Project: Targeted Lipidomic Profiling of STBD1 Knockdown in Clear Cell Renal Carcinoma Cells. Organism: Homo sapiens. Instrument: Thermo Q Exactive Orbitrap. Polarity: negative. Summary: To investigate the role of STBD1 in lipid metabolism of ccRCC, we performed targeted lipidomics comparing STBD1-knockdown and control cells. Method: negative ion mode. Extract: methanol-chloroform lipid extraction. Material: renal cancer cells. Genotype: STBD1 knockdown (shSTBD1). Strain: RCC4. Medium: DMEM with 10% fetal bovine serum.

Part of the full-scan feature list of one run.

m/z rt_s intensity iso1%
299.2233 1353 1.3e4 -
233.9303 1364 1.7e5 -
232.9312 1364 1.7e5 -
205.8393 1364 1.4e5 -
350.8685 1364 1.3e5 -
265.1480 1364 1.2e5 -
320.8866 1364 1.2e5 -
239.9028 1364 1.1e5 -
339.8382 1364 1.1e5 -
229.9203 1364 1.1e5 -
299.9193 1364 1.0e5 -
390.8714 1364 1.0e5 -
346.8720 1364 8.9e4 -
298.8354 1364 8.4e4 -
316.8015 1364 8.0e4 -
221.0244 1364 7.8e4 -
219.8452 1364 7.2e4 -
229.8738 1364 7.1e4 -
207.8364 1364 6.7e4 -
348.8697 1364 6.7e4 -
318.7984 1364 6.2e4 -
312.9113 1364 5.7e4 -
258.9162 1364 5.5e4 -
325.8332 1364 4.9e4 -
306.8688 1364 4.8e4 -
206.7888 1364 4.5e4 -
256.9553 1364 4.4e4 -
315.2544 1364 4.4e4 -
367.9074 1364 4.3e4 -
221.8423 1364 4.2e4 -
388.8742 1364 4.1e4 -
214.7829 1364 3.8e4 -
265.8510 1364 3.6e4 -
201.9253 1364 3.4e4 -
257.8192 1364 3.3e4 -
210.9493 1364 3.2e4 -
313.2020 1364 3.2e4 -
394.8912 1366 7.2e4 7
456.8622 1366 2.5e4 -
524.8497 1366 2.1e4 -
204.7912 1369 2.5e4 -
435.8946 1369 1.4e4 -
804.5770 1370 1.2e5 -
797.6052 1370 7.4e4 -
473.2831 1370 6.1e4 -
255.8223 1370 2.1e4 -
275.8797 1370 1.4e4 -
